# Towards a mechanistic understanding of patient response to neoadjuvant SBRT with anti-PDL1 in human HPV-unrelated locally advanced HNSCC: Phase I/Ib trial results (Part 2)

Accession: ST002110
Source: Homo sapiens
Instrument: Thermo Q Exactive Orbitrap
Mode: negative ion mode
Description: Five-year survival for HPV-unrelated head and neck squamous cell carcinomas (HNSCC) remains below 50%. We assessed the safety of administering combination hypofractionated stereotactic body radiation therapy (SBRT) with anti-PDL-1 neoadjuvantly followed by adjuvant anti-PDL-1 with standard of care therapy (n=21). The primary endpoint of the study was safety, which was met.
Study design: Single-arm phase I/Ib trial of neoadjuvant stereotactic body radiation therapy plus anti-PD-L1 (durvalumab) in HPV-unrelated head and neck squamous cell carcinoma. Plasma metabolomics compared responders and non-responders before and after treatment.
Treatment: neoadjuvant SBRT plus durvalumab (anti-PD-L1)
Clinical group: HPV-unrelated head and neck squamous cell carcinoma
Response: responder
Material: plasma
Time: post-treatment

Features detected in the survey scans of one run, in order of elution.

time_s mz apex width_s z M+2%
113 223.028 2.4e4 2 - -
113 775.597 1.4e4 12 - -
113 301.202 1.2e4 4 - -
113 231.160 1.0e4 3 - -
113 114.935 1.0e4 7 - -
113 115.006 7.9e3 3 - -
113 773.582 7.6e3 10 - -
113 180.077 7.5e3 8 - -
113 176.082 7.2e3 2 - -
113 219.088 7.1e3 10 - -
114 283.104 1.2e5 8 - -
114 582.378 1.0e5 9 1 -
114 310.164 9.5e4 2 - -
114 747.566 9.3e4 9 1 13
114 237.098 8.5e4 8 - -
114 136.890 6.8e4 9 - -
114 278.153 6.6e4 2 - -
114 365.164 6.2e4 11 - -
114 254.176 5.6e4 2 - -
114 325.142 5.5e4 1 - -
114 161.099 4.7e4 4 - -
114 558.333 4.0e4 7 1 34
114 283.264 3.6e4 14 - -
114 295.086 3.1e4 6 - -
114 429.180 2.9e4 13 1 -
114 225.149 2.9e4 2 - -
114 169.122 2.7e4 2 - -
114 359.066 2.6e4 6 - -
114 357.123 2.4e4 11 - -
114 389.273 2.3e4 9 - -
114 343.177 2.2e4 3 - -
114 761.582 2.1e4 9 1 -
114 209.102 1.9e4 6 - -
114 135.944 1.9e4 7 - -
114 297.119 1.9e4 8 - -
114 378.241 1.8e4 8 - -
114 857.674 1.8e4 6 - -
114 222.120 1.8e4 8 - -
114 403.252 1.7e4 11 - -
114 158.911 1.6e4 8 - -
114 256.236 1.5e4 9 - -
114 281.249 1.4e4 11 - -
114 180.033 1.4e4 7 - -
114 327.218 1.3e4 8 - -
114 594.377 1.3e4 5 - -
114 832.603 1.3e4 11 - -
114 419.151 1.2e4 11 - -
114 302.197 1.0e4 4 - -
114 267.109 8.9e3 10 - -
114 481.887 7.5e3 6 - -
114 240.160 1.1e5 4 1 -
114 138.018 9.7e4 4 - -
114 345.192 4.3e4 3 - -
114 325.166 3.1e4 3 - -
114 227.165 2.8e4 3 - -
114 387.202 1.2e4 2 - -
114 407.208 7.8e4 2 - -
115 453.190 2.0e5 2 1 31
115 534.984 1.1e5 2 - -
115 485.200 9.1e4 2 - -
115 201.149 4.7e4 3 - -
115 480.209 4.0e4 2 - -
115 263.129 2.9e4 2 - -
115 482.756 2.0e4 8 - -
115 566.346 1.5e5 3 1 -
115 580.362 3.2e4 3 1 -
115 817.580 1.4e4 10 - -
115 855.659 1.0e4 11 - -
115 267.160 9.2e3 5 - -
115 311.186 6.4e3 3 - -
116 281.088 4.7e4 2 - -
116 235.082 2.9e4 2 - -
116 163.075 1.7e4 6 - -
116 556.320 1.6e4 3 - -
116 391.289 8.3e3 7 - -
116 844.606 8.1e3 6 - -
116 271.192 7.5e3 3 - -
116 102.018 7.4e3 3 - -
116 101.034 6.8e3 2 - -
116 842.591 6.6e3 4 - -
116 125.054 5.7e3 4 - -
116 201.113 1.3e5 2 - -
116 150.001 7.5e4 2 - -
116 619.289 6.9e4 2 - -
116 595.289 5.6e4 2 - -
116 83.049 1.9e4 2 - -
116 241.181 1.3e4 9 - -
116 79.955 1.3e4 2 - -
116 193.072 1.0e4 12 - -
116 139.061 6.8e3 7 - -
117 802.561 1.3e5 17 1 -
117 401.218 9.9e4 2 - -
117 213.113 4.9e4 2 - -
117 242.148 1.1e4 3 - -
117 482.254 4.3e4 7 - -
117 255.160 3.2e4 7 - -
117 816.577 2.5e4 10 - -
117 811.533 2.3e4 13 - -
117 411.169 2.2e4 16 - -
117 818.590 1.4e4 11 - -
117 287.223 7.2e3 3 - -
117 468.289 6.6e3 6 - -
118 267.124 2.0e5 1 - -
118 309.174 1.3e5 2 - -
118 480.309 1.2e5 6 1 -
118 279.164 8.3e4 2 - -
118 129.091 7.6e4 4 - -
118 141.091 4.9e4 2 - -
118 299.198 4.6e4 2 - -
118 152.034 3.3e4 2 - -
118 269.176 1.9e4 9 - -
118 183.010 1.1e4 3 - -
118 176.082 7.7e3 6 - -
118 726.456 7.4e3 2 - -
118 147.055 7.4e3 5 - -
118 284.267 5.8e3 3 - -
118 530.302 1.5e5 4 1 30
118 215.165 5.1e4 2 - -
118 557.321 4.9e4 4 - -
118 608.318 3.2e4 3 1 -
118 170.071 6.6e3 5 - -
119 305.216 6.5e4 2 1 -
119 612.261 2.3e4 4 1 -
119 287.186 1.5e4 5 - -
119 812.536 7.6e3 6 - -
119 226.109 6.2e3 7 - -
119 412.172 5.8e3 5 - -
119 165.091 1.9e5 2 1 -
119 351.203 1.5e5 13 1 44
119 199.133 9.6e4 2 1 -
119 810.530 5.3e4 12 - -
119 323.190 2.3e4 1 - -
119 467.286 2.0e4 10 - -
119 115.002 1.2e4 7 - -
119 383.175 7.5e3 6 - -
119 489.147 7.0e3 5 - -
119 776.544 6.5e3 5 - -
120 270.208 7.2e4 2 - -
120 112.987 3.7e4 5 - -
120 213.149 3.5e4 5 - -
120 285.207 1.4e4 4 - -
120 367.216 1.2e4 2 - -
120 341.174 1.0e4 10 - -
120 175.098 8.4e3 10 - -
120 123.066 6.2e3 7 - -
120 257.176 5.2e4 3 - -
120 177.091 1.7e4 2 - -
120 103.002 7.3e3 4 - -
120 266.116 6.2e3 4 - -
121 283.191 3.8e4 7 1 -
121 268.192 1.4e4 4 - -
121 792.532 1.0e4 6 - -
121 92.032 6.7e3 8 - -
121 580.362 1.1e5 3 1 -
121 556.317 3.1e4 3 - -
121 583.337 1.3e4 2 - -
121 377.301 1.3e4 11 - -
121 788.544 9.7e3 11 - -
122 214.109 8.1e3 7 - -
122 218.104 7.9e3 5 - -
122 172.070 7.8e3 9 - -
122 148.070 7.2e3 5 - -
122 164.065 6.8e3 4 - -
123 143.107 5.4e4 5 - -
123 114.008 2.6e4 3 - -
125 126.018 1.6e4 3 - -
125 112.050 1.8e4 7 - -
125 110.011 1.4e4 2 - -
126 227.165 1.0e5 2 - -
126 828.576 4.0e4 18 - -
126 282.207 3.5e4 4 - -
126 804.575 8.0e4 17 - -
126 114.008 6.5e4 2 - -
126 830.592 4.8e4 18 - -
126 305.197 3.2e4 4 - -
126 365.218 3.0e4 3 - -
126 519.390 2.9e4 3 - -
126 854.591 2.5e4 9 - -
126 365.264 2.3e4 3 - -
126 255.100 1.8e4 3 - -
127 142.025 2.1e4 4 - -
127 122.071 1.8e4 5 - -
127 166.061 1.6e4 5 - -
127 153.041 2.1e4 6 - -
127 139.050 2.0e4 5 - -
127 128.009 1.8e4 6 - -
127 114.008 1.3e5 2 - -
128 459.202 1.0e5 2 - -
128 203.068 3.3e4 4 - -
128 157.027 3.0e4 2 - -
128 218.031 2.6e4 5 - -
128 110.011 2.4e4 2 - -
129 114.018 3.3e4 6 - -
130 145.998 6.7e4 21 - -
130 124.998 6.4e4 19 - -
130 172.014 4.5e4 20 - -
130 92.032 2.9e4 3 - -
130 173.009 8.9e4 20 - -
130 168.043 8.5e4 20 - -
130 201.041 8.2e4 22 - -
130 243.063 7.6e4 20 - -
130 241.048 6.9e4 20 - -
130 134.018 6.6e4 19 - -
130 188.033 6.1e4 14 - -
130 157.027 5.1e4 3 - -
130 174.005 4.9e4 20 - -
130 164.028 4.0e4 11 - -
130 236.057 3.6e4 4 - -
130 181.015 3.3e4 5 - -
130 173.022 3.2e4 5 - -
130 126.030 1.3e5 20 - -
130 164.033 7.9e4 20 - -
130 162.049 6.8e4 19 - -
130 231.063 6.1e4 19 - -
130 166.025 5.8e4 21 - -
131 141.029 5.3e4 9 - -
131 181.035 5.3e4 10 - -
131 125.009 5.0e4 18 - -
131 178.061 4.3e4 28 - -
131 228.089 4.1e4 12 - -
131 243.100 3.9e4 4 - -
131 164.020 3.0e4 3 - -
131 142.004 2.9e4 6 - -
131 249.089 3.1e4 6 - -
131 121.003 1.7e5 19 - -
131 106.016 1.6e5 19 - -
131 99.990 1.6e5 15 - -
131 158.022 1.2e5 21 - -
131 156.019 9.7e4 20 - -
131 115.029 8.9e4 20 - -
131 148.001 7.8e4 22 - -
131 149.022 7.7e4 15 - -
131 136.998 6.2e4 16 - -
131 133.003 5.7e4 18 - -
131 104.000 5.5e4 22 - -
131 143.024 5.3e4 20 - -
131 83.000 5.1e4 10 - -
131 112.014 5.0e4 12 - -
131 83.995 4.8e4 11 - -
131 112.003 4.8e4 4 - -
131 154.025 4.7e4 10 - -
131 209.046 4.7e4 16 - -
131 92.013 4.3e4 5 - -
131 151.014 4.2e4 20 - -
131 114.029 4.0e4 11 - -
131 176.033 3.8e4 7 - -
131 161.022 3.7e4 19 - -
131 239.032 3.7e4 4 - -
132 109.998 1.6e5 20 - -
132 97.039 1.5e5 29 - -
132 204.052 1.5e5 21 - -
132 188.020 1.4e5 20 - -
132 123.038 1.3e5 21 - -
132 167.020 1.3e5 22 - -
132 137.034 1.3e5 22 - -
132 75.007 1.1e5 23 - -
132 84.008 1.1e5 22 - -
132 237.053 1.0e5 20 - -
132 234.053 8.1e4 23 - -
132 189.052 7.6e4 17 - -
132 176.045 7.6e4 20 - -
132 171.018 7.4e4 20 - -
132 212.045 6.9e4 22 - -
132 199.025 6.6e4 19 - -
132 203.057 6.3e4 21 - -
132 178.036 6.1e4 9 - -
132 93.044 6.0e4 18 - -
132 184.038 6.0e4 14 - -
132 152.009 6.0e4 10 - -
132 192.015 5.8e4 9 - -
132 127.014 5.7e4 22 - -
132 206.031 5.6e4 13 - -
132 150.041 5.4e4 18 - -
132 253.084 4.8e4 19 - -
132 275.080 4.7e4 17 - -
132 230.068 4.6e4 21 - -
132 114.018 4.4e4 8 - -
132 186.030 4.1e4 20 - -
132 187.081 3.9e4 4 - -
132 203.044 3.6e4 9 - -
132 225.052 1.9e5 23 - -
132 96.019 1.7e5 18 - -
132 123.006 1.7e5 20 - -
132 173.033 1.6e5 18 - -
132 196.026 1.5e5 18 - -
132 100.014 1.5e5 17 - -
132 139.025 1.4e5 20 - -
132 215.032 1.4e5 19 - -
132 140.009 1.3e5 20 - -
132 187.025 1.3e5 22 - -
132 85.003 1.2e5 16 - -
132 125.034 1.2e5 22 - -
132 224.068 1.1e5 21 - -
132 187.049 1.1e5 20 - -
132 171.054 1.1e5 17 - -
132 106.027 1.0e5 13 - -
132 252.064 1.0e5 19 - -
132 109.014 9.9e4 17 - -
132 137.022 9.6e4 20 - -
132 235.073 9.6e4 24 - -
132 94.011 8.9e4 19 - -
132 182.010 8.8e4 18 - -
132 158.059 8.3e4 20 - -
132 180.040 8.3e4 15 - -
132 156.007 8.2e4 17 - -
132 66.016 7.9e4 17 - -
132 189.028 7.8e4 13 - -
132 112.998 7.4e4 17 - -
132 140.045 7.4e4 20 - -
132 183.050 7.1e4 17 - -
132 191.020 6.6e4 7 - -
132 192.052 6.5e4 20 - -
132 222.042 6.5e4 20 - -
132 139.014 6.2e4 16 - -
132 226.048 5.8e4 20 - -
132 264.064 5.5e4 20 - -
132 227.032 5.2e4 21 - -
132 164.057 5.1e4 19 - -
132 81.008 4.9e4 4 - -
132 162.053 4.8e4 8 - -
132 179.023 4.8e4 15 - -
132 104.020 4.8e4 4 - -
132 215.057 4.1e4 16 - -
133 189.041 1.8e5 21 - -
133 115.014 1.6e5 23 - -
133 222.053 1.3e5 21 - -
133 148.038 1.3e5 16 - -
133 229.047 1.2e5 21 - -
133 181.026 9.8e4 22 - -
133 175.044 9.4e4 17 - -
133 229.084 8.1e4 20 - -
133 218.068 6.6e4 22 - -
133 217.047 6.3e4 19 - -
133 224.032 5.4e4 19 - -
133 312.823 5.1e4 68 - -
133 189.060 4.7e4 18 - -
133 279.075 4.3e4 4 - -
133 193.035 4.2e4 8 - -
133 178.049 4.2e4 2 - -
134 212.057 2.0e5 21 - -
134 155.023 1.9e5 23 - -
134 236.069 1.4e5 20 - -
134 215.068 1.2e5 19 - -
134 171.050 1.2e5 21 - -
134 165.020 1.1e5 20 - -
134 214.036 1.1e5 21 - -
134 250.084 1.0e5 21 - -
134 238.048 9.2e4 22 - -
134 185.021 7.7e4 22 - -
134 266.080 6.8e4 17 - -
134 228.052 6.6e4 21 - -
134 254.079 6.2e4 19 - -
134 253.809 6.0e4 19 - -
134 194.034 5.9e4 17 - -
134 168.019 4.9e4 17 - -
134 214.048 4.5e4 9 - -
134 268.059 4.3e4 23 - -
134 175.049 4.3e4 19 - -
134 226.061 4.2e4 19 - -
134 137.046 1.9e5 21 - -
134 160.050 1.7e5 22 - -
134 145.027 1.4e5 19 - -
134 185.033 1.2e5 17 - -
134 187.036 1.1e5 20 - -
134 165.004 1.0e5 21 - -
134 150.017 8.1e4 21 - -
134 179.020 7.3e4 9 - -
134 137.009 6.5e4 20 - -
134 162.017 6.4e4 19 - -
134 185.065 5.4e4 17 - -
134 174.017 5.1e4 21 - -
134 222.078 4.8e4 19 - -
134 126.008 4.7e4 21 - -
134 235.037 4.6e4 19 - -
134 254.043 4.0e4 5 - -
134 180.018 3.7e4 4 - -
134 178.025 3.6e4 8 - -
134 194.046 1.9e5 23 - -
134 79.029 1.9e5 20 - -
134 129.032 1.9e5 18 - -
134 207.042 1.9e5 21 - -
134 132.006 1.9e5 19 - -
134 162.030 1.9e5 21 - -
134 187.062 1.8e5 24 - -
134 121.039 1.8e5 23 - -
134 104.011 1.7e5 14 - -
134 160.014 1.6e5 21 - -
134 181.051 1.5e5 21 - -
134 128.024 1.5e5 17 - -
134 164.045 1.5e5 25 - -
134 119.047 1.5e5 20 - -
134 133.039 1.4e5 23 - -
134 211.037 1.4e5 22 - -
134 210.041 1.4e5 17 - -
134 129.019 1.3e5 19 - -
134 201.052 1.3e5 20 - -
134 176.020 1.2e5 21 - -
134 214.073 1.2e5 19 - -
134 169.026 1.2e5 22 - -
134 77.013 1.2e5 16 - -
